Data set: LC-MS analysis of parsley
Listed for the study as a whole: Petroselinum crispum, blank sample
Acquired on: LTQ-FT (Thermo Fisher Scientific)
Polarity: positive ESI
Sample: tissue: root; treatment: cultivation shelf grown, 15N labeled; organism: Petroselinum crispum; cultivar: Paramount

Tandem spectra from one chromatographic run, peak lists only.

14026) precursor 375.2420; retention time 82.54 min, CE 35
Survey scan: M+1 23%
[203.081, 23],[283.234, 5],[291.343, 9],[313.367, 22],[315.275, 5],[325.265, 26],[331.344, 7],[339.280, 11],[343.253, 56],[357.256, 100]

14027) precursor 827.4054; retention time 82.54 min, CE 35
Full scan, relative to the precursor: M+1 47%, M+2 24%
[311.056, 5],[357.344, 4],[643.608, 5],[661.161, 5],[679.132, 7],[697.556, 9],[733.365, 6],[791.461, 30],[808.525, 35],[809.453, 100]

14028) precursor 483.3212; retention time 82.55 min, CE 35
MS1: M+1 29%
[185.041, 39],[464.768, 10],[465.399, 100]

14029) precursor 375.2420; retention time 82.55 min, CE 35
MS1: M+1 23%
[203.119, 29],[291.282, 8],[313.207, 26],[325.277, 31],[326.370, 9],[339.262, 11],[343.283, 52],[344.415, 16],[357.273, 100],[358.360, 33]

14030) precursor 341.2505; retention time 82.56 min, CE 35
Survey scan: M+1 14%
[121.089, 4],[135.138, 4],[323.264, 100]

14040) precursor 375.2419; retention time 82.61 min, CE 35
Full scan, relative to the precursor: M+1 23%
[203.094, 31],[291.296, 9],[313.291, 27],[315.318, 8],[325.285, 30],[339.299, 11],[343.313, 56],[344.392, 15],[357.320, 100],[358.306, 29]

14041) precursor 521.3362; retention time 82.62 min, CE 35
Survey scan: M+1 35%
[185.085, 100],[502.835, 6],[503.478, 81]

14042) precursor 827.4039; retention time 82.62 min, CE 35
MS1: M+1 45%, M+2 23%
[487.370, 7],[515.386, 6],[661.747, 8],[679.574, 8],[696.642, 6],[733.515, 6],[790.668, 9],[791.458, 26],[808.373, 33],[809.441, 100]

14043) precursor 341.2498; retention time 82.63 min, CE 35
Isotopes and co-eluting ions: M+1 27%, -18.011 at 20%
[120.977, 4],[135.105, 5],[149.178, 3],[247.285, 6],[305.325, 3],[323.278, 100]

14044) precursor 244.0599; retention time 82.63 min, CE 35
[159.039, 49],[173.076, 44],[184.009, 41],[186.112, 34],[187.131, 38],[198.144, 36],[203.040, 42],[216.145, 81],[226.108, 100],[229.109, 48]

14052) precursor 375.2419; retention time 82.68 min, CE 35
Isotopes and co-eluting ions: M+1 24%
[203.078, 28],[291.314, 9],[313.258, 26],[315.353, 7],[325.282, 27],[339.295, 12],[343.311, 54],[344.325, 15],[357.302, 100],[358.311, 29]

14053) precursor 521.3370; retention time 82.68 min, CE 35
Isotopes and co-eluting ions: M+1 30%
[184.996, 83],[502.504, 4],[503.471, 100]

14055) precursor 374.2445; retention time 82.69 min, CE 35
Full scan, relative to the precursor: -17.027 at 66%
[203.131, 28],[313.383, 23],[315.341, 15],[324.322, 27],[325.295, 22],[342.352, 63],[346.403, 13],[355.330, 28],[356.329, 100],[357.361, 100]

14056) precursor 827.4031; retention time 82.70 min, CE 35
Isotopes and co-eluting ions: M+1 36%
[329.252, 4],[660.792, 5],[661.567, 4],[679.425, 7],[697.127, 8],[715.499, 9],[790.368, 6],[791.415, 25],[808.581, 32],[809.437, 100]

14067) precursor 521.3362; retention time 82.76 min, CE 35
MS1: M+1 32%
[184.184, 4],[185.165, 38],[503.426, 100]

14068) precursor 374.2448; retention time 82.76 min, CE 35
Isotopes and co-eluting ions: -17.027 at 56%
[203.115, 40],[313.149, 36],[314.252, 10],[324.274, 32],[325.348, 16],[339.279, 10],[342.277, 94],[346.345, 11],[356.338, 100],[357.298, 94]

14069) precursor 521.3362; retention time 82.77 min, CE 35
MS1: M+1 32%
[185.103, 56],[186.148, 5],[503.440, 100],[504.512, 50]

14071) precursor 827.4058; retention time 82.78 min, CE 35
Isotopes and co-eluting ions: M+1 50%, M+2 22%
[277.155, 4],[481.381, 3],[661.462, 6],[679.284, 5],[715.554, 6],[733.438, 5],[791.389, 26],[792.433, 4],[809.414, 100],[810.504, 18]

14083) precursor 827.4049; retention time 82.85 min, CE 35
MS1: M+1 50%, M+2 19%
[277.067, 4],[329.277, 4],[513.431, 3],[661.439, 4],[679.359, 4],[715.516, 6],[733.445, 3],[791.480, 26],[809.385, 100],[810.532, 7]

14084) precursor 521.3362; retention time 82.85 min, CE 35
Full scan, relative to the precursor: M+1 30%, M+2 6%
[185.098, 48],[186.104, 4],[503.480, 100],[504.525, 59]

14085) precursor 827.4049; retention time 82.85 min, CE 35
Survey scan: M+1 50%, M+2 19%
[277.105, 4],[662.463, 4],[716.541, 6],[734.475, 3],[792.422, 24],[810.393, 100],[811.547, 6]

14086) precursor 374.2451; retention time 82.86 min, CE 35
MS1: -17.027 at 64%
[185.034, 10],[203.137, 47],[313.307, 38],[314.187, 11],[324.332, 28],[325.343, 17],[339.307, 12],[342.264, 89],[356.208, 100],[357.365, 88]

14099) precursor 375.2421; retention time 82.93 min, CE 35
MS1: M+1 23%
[203.104, 27],[291.299, 11],[313.247, 29],[325.293, 32],[331.272, 7],[339.408, 10],[343.242, 60],[347.375, 7],[356.652, 8],[357.307, 100]

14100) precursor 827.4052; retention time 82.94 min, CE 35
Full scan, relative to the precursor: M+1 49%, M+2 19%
[277.089, 4],[329.272, 3],[481.425, 3],[661.398, 5],[679.331, 3],[715.556, 6],[733.496, 4],[791.443, 26],[809.412, 100],[810.574, 4]

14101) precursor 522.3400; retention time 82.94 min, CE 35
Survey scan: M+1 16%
[185.016, 42],[503.481, 100],[504.440, 52]

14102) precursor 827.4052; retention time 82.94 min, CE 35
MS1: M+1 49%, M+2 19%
[277.156, 3],[662.484, 4],[716.469, 7],[792.408, 26],[810.389, 100]

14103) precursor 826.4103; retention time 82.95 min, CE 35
[276.097, 5],[481.737, 5],[538.906, 6],[660.498, 8],[695.561, 8],[714.651, 6],[789.902, 14],[790.547, 22],[807.483, 52],[808.469, 100]

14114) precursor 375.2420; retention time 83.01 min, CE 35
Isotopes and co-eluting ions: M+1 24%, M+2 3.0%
[203.094, 28],[283.157, 6],[291.266, 9],[313.297, 26],[315.269, 8],[325.362, 31],[331.225, 6],[339.300, 11],[343.312, 50],[357.269, 100]

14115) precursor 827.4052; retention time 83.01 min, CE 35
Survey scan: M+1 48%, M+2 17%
[662.501, 5],[680.329, 3],[716.478, 5],[734.455, 4],[792.438, 26],[810.398, 100],[811.482, 4]

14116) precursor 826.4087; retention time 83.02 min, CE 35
[276.127, 7],[329.272, 7],[481.511, 9],[497.502, 9],[659.496, 6],[714.672, 10],[789.440, 15],[790.471, 27],[807.594, 52],[808.491, 100]

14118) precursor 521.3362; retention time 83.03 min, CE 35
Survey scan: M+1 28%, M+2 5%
[185.051, 32],[186.098, 8],[504.472, 100],[505.551, 36]

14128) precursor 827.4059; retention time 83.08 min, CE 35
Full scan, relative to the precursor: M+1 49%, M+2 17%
[276.949, 5],[329.213, 6],[481.427, 5],[661.339, 6],[715.538, 8],[751.546, 5],[790.903, 13],[791.616, 23],[808.540, 23],[809.531, 100]

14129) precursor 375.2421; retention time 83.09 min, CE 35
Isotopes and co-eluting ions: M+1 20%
[203.155, 26],[291.292, 9],[313.239, 25],[315.280, 7],[325.243, 30],[331.228, 7],[339.397, 11],[343.261, 55],[347.363, 6],[357.237, 100]

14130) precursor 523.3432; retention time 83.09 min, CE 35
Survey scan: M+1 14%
[185.044, 30],[186.052, 7],[504.413, 100],[505.441, 34]

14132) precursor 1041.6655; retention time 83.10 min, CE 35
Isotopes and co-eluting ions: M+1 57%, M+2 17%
[502.792, 4],[503.543, 32],[521.466, 100],[535.483, 6],[625.411, 5]

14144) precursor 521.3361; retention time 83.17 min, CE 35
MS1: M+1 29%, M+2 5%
[185.063, 28],[503.385, 100]

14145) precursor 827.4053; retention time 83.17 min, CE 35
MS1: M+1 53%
[329.288, 7],[371.367, 4],[481.369, 5],[643.633, 4],[661.454, 6],[715.504, 9],[790.370, 5],[791.443, 25],[808.552, 24],[809.443, 100]

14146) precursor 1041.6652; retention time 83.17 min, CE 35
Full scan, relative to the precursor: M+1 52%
[503.469, 37],[521.414, 100],[535.509, 4],[625.286, 6]

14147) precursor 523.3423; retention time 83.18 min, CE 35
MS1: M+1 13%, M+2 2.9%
[185.020, 33],[186.097, 10],[503.848, 6],[504.467, 100],[505.534, 38]

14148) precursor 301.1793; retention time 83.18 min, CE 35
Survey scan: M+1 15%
[189.141, 8],[203.113, 5],[241.210, 100],[245.128, 20],[259.225, 13],[260.239, 5],[269.331, 7],[273.307, 8],[282.996, 19],[286.125, 9]

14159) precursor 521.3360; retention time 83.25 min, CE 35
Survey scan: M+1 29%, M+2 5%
[185.119, 31],[502.868, 7],[503.469, 100]

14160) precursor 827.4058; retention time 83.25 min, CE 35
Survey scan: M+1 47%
[276.972, 6],[329.238, 5],[661.547, 6],[679.505, 5],[715.610, 9],[733.278, 5],[790.568, 7],[791.473, 25],[808.695, 30],[809.458, 100]

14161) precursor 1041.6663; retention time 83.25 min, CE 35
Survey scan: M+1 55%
[503.488, 33],[521.382, 100],[535.574, 7],[625.437, 6]

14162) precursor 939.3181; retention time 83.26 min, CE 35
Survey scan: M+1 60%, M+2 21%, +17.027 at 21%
[539.621, 29],[680.131, 28],[681.948, 46],[750.630, 38],[790.918, 48],[800.271, 87],[808.576, 26],[818.245, 26],[920.667, 100],[921.821, 40]

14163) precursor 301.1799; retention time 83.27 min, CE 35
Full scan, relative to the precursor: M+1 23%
[189.071, 18],[217.097, 13],[241.176, 100],[245.186, 21],[259.204, 17],[269.282, 18],[272.101, 15],[273.264, 18],[283.130, 27],[286.106, 16]

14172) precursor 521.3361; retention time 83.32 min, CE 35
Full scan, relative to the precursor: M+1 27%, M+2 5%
[185.124, 27],[503.430, 100]

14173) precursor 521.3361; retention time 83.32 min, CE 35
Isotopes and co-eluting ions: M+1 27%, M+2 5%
[185.018, 48],[186.117, 5],[503.462, 100],[504.421, 59]

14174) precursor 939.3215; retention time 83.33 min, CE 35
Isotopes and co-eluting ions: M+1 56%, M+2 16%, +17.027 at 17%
[522.623, 14],[598.468, 14],[662.076, 15],[680.102, 39],[697.877, 14],[800.210, 100],[801.426, 28],[819.320, 18],[850.420, 15],[921.206, 47]

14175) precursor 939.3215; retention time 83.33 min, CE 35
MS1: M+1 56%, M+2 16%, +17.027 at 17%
[593.338, 15],[645.479, 43],[663.283, 14],[783.199, 17],[793.524, 19],[801.336, 100],[819.087, 24],[903.302, 22],[921.306, 55],[922.545, 46]

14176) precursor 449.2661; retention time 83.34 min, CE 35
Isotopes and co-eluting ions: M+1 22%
[168.944, 9],[245.306, 5],[263.213, 7],[288.275, 19],[289.060, 7],[303.263, 3],[329.143, 4],[337.299, 100],[431.258, 37]

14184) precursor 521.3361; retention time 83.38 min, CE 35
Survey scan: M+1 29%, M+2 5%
[185.052, 47],[186.111, 4],[503.500, 100],[504.513, 55]

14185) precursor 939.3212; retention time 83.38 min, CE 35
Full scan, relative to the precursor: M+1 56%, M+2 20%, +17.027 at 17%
[488.397, 19],[589.098, 12],[644.771, 15],[662.239, 25],[671.561, 12],[680.307, 46],[773.404, 13],[800.343, 100],[817.705, 27],[921.391, 33]

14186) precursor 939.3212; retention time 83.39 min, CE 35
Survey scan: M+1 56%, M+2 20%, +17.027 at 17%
[645.549, 33],[663.496, 38],[681.335, 23],[783.377, 89],[801.323, 100],[818.988, 36],[896.497, 25],[903.408, 31],[921.485, 82],[922.823, 21]

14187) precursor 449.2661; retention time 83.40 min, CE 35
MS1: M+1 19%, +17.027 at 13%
[169.010, 10],[245.238, 4],[263.254, 4],[329.225, 5],[337.352, 100],[420.477, 4],[430.445, 7],[431.198, 43]

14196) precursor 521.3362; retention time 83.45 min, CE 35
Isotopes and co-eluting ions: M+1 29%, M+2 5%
[185.055, 48],[186.099, 4],[503.455, 100],[504.441, 62]

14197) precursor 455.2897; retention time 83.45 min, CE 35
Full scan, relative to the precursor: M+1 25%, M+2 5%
[313.308, 68],[393.298, 5],[437.207, 100]

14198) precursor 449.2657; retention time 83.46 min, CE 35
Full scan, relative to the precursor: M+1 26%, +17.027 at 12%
[169.004, 5],[245.222, 3],[263.264, 4],[288.305, 6],[337.347, 100],[431.332, 35]

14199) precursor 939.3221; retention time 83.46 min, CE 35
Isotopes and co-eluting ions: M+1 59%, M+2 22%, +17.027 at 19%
[521.397, 24],[663.407, 26],[681.140, 20],[801.314, 96],[819.144, 22],[881.869, 23],[903.765, 56],[908.945, 26],[921.288, 100],[922.698, 37]

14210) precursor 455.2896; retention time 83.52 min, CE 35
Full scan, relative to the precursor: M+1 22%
[313.337, 68],[393.126, 6],[437.239, 100]

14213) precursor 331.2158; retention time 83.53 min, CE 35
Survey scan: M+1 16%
[173.024, 19],[175.124, 19],[187.000, 26],[193.040, 22],[231.204, 100],[232.115, 20],[233.135, 31],[271.222, 24],[285.212, 29],[313.168, 33]

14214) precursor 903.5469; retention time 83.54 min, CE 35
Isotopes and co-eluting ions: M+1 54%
[501.469, 33],[567.365, 38],[573.708, 46],[773.660, 32],[841.580, 100],[843.419, 37],[855.261, 42],[871.464, 40],[884.858, 38],[885.574, 81]

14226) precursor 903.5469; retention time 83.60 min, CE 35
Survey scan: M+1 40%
[454.143, 21],[585.352, 29],[630.233, 20],[826.935, 23],[840.355, 34],[841.731, 34],[867.419, 22],[884.371, 46],[885.403, 100],[886.126, 26]

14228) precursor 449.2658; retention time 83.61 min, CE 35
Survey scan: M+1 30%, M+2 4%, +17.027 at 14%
[168.895, 9],[245.210, 6],[263.326, 5],[264.176, 7],[337.309, 66],[338.356, 100],[391.352, 5],[418.464, 3],[431.270, 27],[432.329, 45]

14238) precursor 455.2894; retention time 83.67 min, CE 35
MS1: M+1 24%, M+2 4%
[313.355, 45],[314.299, 7],[437.256, 100],[438.286, 10]

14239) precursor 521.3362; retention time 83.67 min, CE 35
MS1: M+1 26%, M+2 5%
[185.006, 32],[503.453, 100]

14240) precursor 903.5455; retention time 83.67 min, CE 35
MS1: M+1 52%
[571.294, 30],[635.617, 30],[703.264, 48],[755.404, 39],[764.300, 43],[870.356, 34],[871.203, 36],[876.728, 30],[884.700, 100],[885.682, 52]

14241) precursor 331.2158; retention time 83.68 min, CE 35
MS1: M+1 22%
[173.093, 19],[174.998, 21],[187.083, 24],[193.150, 24],[231.149, 100],[232.082, 17],[233.126, 28],[271.285, 25],[285.279, 26],[313.264, 23]

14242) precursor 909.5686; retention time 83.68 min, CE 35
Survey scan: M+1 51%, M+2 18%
[313.274, 30],[436.320, 6],[437.277, 14],[454.347, 39],[455.332, 100],[521.071, 5],[617.846, 6],[847.505, 10],[880.825, 9],[881.783, 5]

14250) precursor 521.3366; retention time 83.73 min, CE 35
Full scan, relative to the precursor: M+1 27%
[185.001, 37],[502.507, 3],[503.457, 100]

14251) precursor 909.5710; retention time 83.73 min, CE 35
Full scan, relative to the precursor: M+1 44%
[313.383, 37],[437.234, 15],[440.446, 7],[454.483, 20],[455.390, 100],[519.242, 5],[847.737, 6],[856.013, 7],[890.840, 10],[891.657, 10]

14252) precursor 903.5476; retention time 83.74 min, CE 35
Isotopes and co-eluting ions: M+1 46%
[455.297, 93],[624.769, 54],[640.309, 42],[646.481, 55],[701.537, 57],[822.450, 67],[841.619, 49],[877.624, 45],[885.648, 53],[886.622, 100]

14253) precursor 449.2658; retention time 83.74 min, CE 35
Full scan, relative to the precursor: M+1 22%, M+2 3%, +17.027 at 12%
[169.030, 19],[187.193, 4],[245.267, 5],[264.306, 8],[337.324, 100],[338.356, 100],[421.382, 4],[431.236, 50],[432.391, 44],[441.537, 4]

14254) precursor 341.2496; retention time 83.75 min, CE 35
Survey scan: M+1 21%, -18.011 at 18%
[121.119, 3],[135.092, 3],[189.067, 4],[191.211, 3],[217.179, 4],[247.306, 5],[323.285, 100]

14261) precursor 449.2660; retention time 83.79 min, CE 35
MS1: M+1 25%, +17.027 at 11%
[169.018, 8],[245.256, 4],[263.270, 6],[337.358, 100],[431.149, 40]

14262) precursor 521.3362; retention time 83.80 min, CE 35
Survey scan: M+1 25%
[184.965, 39],[502.816, 8],[503.467, 100]

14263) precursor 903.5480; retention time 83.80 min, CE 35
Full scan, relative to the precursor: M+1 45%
[437.317, 20],[455.260, 100],[560.021, 10],[673.702, 22],[755.358, 19],[803.677, 14],[815.560, 30],[823.606, 25],[841.787, 14],[885.580, 17]

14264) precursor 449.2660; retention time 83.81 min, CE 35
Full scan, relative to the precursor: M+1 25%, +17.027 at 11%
[168.966, 11],[187.109, 4],[245.149, 3],[263.191, 5],[303.344, 3],[337.320, 100],[391.396, 4],[431.183, 43],[432.208, 42]

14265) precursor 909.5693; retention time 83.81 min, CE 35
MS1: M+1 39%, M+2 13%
[313.372, 26],[437.389, 25],[454.555, 36],[455.433, 100],[461.149, 7],[688.775, 8],[798.586, 8],[815.768, 6],[829.783, 8],[891.458, 17]

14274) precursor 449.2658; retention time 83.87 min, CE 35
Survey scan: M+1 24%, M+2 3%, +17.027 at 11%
[169.043, 9],[245.228, 5],[263.247, 6],[337.314, 100],[431.180, 41]

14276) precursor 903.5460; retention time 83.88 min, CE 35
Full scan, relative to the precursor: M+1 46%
[313.268, 30],[455.234, 100],[575.537, 24],[694.032, 34],[712.565, 26],[756.394, 41],[773.418, 39],[872.840, 65],[885.671, 83],[886.870, 39]

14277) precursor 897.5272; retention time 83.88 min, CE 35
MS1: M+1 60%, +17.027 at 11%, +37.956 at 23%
[487.568, 60],[631.574, 29],[660.937, 30],[716.983, 27],[767.642, 33],[778.336, 34],[835.791, 31],[853.694, 31],[879.234, 100],[879.951, 69]

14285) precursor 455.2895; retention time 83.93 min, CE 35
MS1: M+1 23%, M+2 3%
[313.327, 71],[393.208, 6],[437.329, 100]

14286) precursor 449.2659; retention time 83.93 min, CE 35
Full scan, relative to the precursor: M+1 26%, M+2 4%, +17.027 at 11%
[169.021, 7],[245.144, 5],[263.263, 4],[337.325, 100],[431.145, 38]

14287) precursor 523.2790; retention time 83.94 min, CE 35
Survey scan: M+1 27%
[337.348, 100],[505.354, 10]

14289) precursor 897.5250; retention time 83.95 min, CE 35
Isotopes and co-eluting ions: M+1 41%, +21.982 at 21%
[448.147, 16],[766.662, 13],[804.842, 15],[812.690, 14],[835.627, 17],[861.306, 15],[875.213, 14],[879.378, 100],[880.790, 25],[881.546, 13]

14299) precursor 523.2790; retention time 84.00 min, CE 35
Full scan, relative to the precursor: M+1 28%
[337.326, 100],[504.599, 6],[505.413, 11]

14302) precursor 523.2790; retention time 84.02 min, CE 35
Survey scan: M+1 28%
[337.338, 100],[338.345, 29],[505.286, 20],[506.308, 5]

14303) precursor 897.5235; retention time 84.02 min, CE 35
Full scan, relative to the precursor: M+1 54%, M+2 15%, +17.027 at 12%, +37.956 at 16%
[486.770, 31],[587.479, 27],[765.941, 23],[810.694, 21],[835.949, 23],[851.562, 31],[853.631, 31],[877.240, 43],[878.643, 55],[879.540, 100]

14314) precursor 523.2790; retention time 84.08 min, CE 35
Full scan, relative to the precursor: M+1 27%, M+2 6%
[337.354, 100],[505.250, 17],[506.265, 5]

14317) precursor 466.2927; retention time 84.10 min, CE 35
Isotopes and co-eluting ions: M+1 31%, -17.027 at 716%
[319.237, 15],[420.354, 14],[428.362, 14],[430.719, 15],[437.406, 31],[438.314, 23],[447.331, 26],[448.390, 53],[449.079, 100],[456.993, 13]

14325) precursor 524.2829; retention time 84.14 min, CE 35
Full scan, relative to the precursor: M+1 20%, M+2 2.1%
[337.358, 100],[505.262, 16]

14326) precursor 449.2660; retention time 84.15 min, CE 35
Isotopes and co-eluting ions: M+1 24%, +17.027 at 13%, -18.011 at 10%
[168.910, 9],[186.991, 5],[245.211, 5],[263.305, 6],[337.303, 100],[338.319, 26],[431.137, 39],[432.192, 8]

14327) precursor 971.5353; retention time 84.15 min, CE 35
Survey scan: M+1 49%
[589.258, 67],[625.385, 61],[695.437, 93],[729.390, 78],[823.294, 80],[865.429, 100],[913.625, 76],[926.854, 94],[952.554, 72],[953.470, 100]

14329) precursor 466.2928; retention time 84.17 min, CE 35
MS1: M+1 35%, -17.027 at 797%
[313.188, 11],[319.258, 17],[320.243, 15],[400.853, 9],[405.285, 9],[427.516, 11],[437.336, 28],[438.437, 26],[447.326, 32],[448.858, 100]

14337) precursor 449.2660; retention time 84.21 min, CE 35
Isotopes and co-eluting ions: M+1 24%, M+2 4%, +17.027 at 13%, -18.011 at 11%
[169.077, 11],[186.942, 6],[295.235, 5],[296.121, 6],[297.260, 14],[325.361, 5],[337.323, 100],[391.108, 5],[431.193, 40],[432.194, 28]

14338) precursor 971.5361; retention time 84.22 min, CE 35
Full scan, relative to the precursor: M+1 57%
[701.456, 75],[723.384, 37],[728.885, 52],[767.046, 40],[777.539, 41],[851.205, 71],[925.733, 44],[932.319, 67],[952.679, 99],[953.721, 100]

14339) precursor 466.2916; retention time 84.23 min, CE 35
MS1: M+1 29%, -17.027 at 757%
[319.299, 29],[320.280, 22],[337.387, 32],[405.377, 32],[429.310, 23],[437.313, 94],[438.281, 54],[447.480, 98],[449.279, 100],[456.922, 27]

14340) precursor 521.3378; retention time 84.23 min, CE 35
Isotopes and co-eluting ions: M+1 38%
[185.097, 54],[403.441, 4],[502.782, 13],[503.480, 100]

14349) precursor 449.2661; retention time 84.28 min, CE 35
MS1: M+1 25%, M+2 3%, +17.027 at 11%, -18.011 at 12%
[168.963, 8],[245.281, 4],[337.337, 100],[431.203, 35]

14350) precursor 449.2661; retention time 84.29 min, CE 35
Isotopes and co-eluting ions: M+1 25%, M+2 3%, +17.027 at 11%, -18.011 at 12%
[168.997, 11],[263.190, 7],[295.180, 7],[296.188, 7],[297.109, 10],[325.209, 8],[337.329, 100],[349.247, 5],[431.139, 40],[432.231, 17]

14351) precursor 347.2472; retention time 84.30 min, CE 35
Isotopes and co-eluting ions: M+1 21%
[149.101, 20],[161.005, 23],[163.045, 72],[189.003, 27],[190.036, 25],[207.087, 36],[208.103, 40],[209.116, 28],[287.266, 100],[329.285, 85]

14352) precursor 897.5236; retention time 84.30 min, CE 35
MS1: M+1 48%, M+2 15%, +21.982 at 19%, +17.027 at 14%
[256.959, 76],[749.495, 61],[759.689, 90],[809.497, 68],[838.455, 60],[861.808, 56],[862.758, 100],[865.613, 60],[879.569, 76],[880.739, 99]

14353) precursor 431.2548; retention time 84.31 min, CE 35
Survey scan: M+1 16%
[169.019, 87],[186.982, 4],[245.304, 51],[259.325, 6],[263.212, 100],[277.187, 12],[305.176, 5],[385.275, 10],[395.246, 6],[413.400, 16]

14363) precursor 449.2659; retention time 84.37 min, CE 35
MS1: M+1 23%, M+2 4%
[169.069, 7],[245.264, 4],[337.320, 100],[431.273, 34]

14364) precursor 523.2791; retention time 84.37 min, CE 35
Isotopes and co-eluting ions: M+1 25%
[337.290, 100],[505.306, 11]

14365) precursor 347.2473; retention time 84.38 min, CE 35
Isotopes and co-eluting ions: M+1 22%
[149.128, 23],[163.051, 82],[174.990, 20],[189.066, 24],[190.086, 30],[207.065, 43],[208.088, 41],[209.154, 26],[287.243, 97],[329.268, 100]

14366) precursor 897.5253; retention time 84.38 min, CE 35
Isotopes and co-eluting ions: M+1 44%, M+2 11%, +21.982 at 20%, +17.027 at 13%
[501.725, 56],[559.410, 47],[618.588, 31],[627.761, 32],[766.504, 45],[791.112, 60],[836.318, 39],[866.001, 41],[878.672, 100],[879.548, 81]

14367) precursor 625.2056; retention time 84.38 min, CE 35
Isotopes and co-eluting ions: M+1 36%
[241.181, 11],[349.263, 18],[367.068, 17],[384.362, 15],[487.013, 100],[504.193, 36],[505.308, 14],[593.449, 44],[606.621, 20],[607.349, 71]

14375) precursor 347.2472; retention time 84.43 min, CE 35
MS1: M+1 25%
[149.028, 19],[163.037, 79],[174.968, 21],[189.007, 26],[190.012, 32],[207.004, 40],[208.045, 41],[209.074, 28],[287.257, 96],[329.264, 100]

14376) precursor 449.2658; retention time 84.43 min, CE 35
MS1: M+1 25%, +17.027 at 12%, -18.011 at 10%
[169.002, 6],[245.289, 6],[263.250, 5],[337.359, 100],[431.163, 38]

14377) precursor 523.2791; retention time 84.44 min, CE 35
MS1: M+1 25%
[337.350, 100],[505.330, 11]

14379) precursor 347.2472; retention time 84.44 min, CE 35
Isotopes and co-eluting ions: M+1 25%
[163.012, 93],[189.050, 29],[190.091, 37],[207.052, 49],[208.089, 50],[209.107, 36],[287.266, 100],[288.279, 25],[329.310, 94],[330.289, 32]

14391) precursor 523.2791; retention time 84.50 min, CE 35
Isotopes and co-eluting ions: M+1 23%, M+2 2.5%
[337.318, 100],[504.737, 5],[505.361, 10]

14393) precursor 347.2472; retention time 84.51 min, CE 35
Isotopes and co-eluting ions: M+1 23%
[163.092, 100],[189.049, 31],[190.088, 35],[207.122, 43],[208.098, 45],[209.098, 45],[287.282, 97],[288.341, 31],[329.316, 92],[330.392, 26]

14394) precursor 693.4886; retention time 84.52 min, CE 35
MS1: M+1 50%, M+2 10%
[347.363, 16],[355.244, 11],[450.771, 26],[451.498, 100],[487.455, 8],[525.605, 8],[609.037, 11],[661.364, 11],[674.878, 29],[675.636, 43]

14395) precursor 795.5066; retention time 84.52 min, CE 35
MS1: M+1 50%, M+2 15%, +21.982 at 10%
[411.426, 35],[422.987, 19],[534.565, 27],[551.482, 71],[552.575, 100],[553.574, 42],[623.409, 29],[771.135, 19],[776.607, 42],[777.691, 78]

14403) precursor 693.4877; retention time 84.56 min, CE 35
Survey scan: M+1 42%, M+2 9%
[347.167, 8],[433.124, 7],[450.491, 8],[451.355, 100],[609.700, 9],[619.480, 11],[647.859, 6],[660.957, 6],[675.051, 27],[675.676, 15]

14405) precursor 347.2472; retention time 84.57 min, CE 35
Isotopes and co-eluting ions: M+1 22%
[163.090, 93],[189.100, 30],[190.134, 36],[207.053, 44],[208.064, 51],[209.089, 44],[287.274, 100],[288.294, 30],[329.295, 85],[330.328, 37]
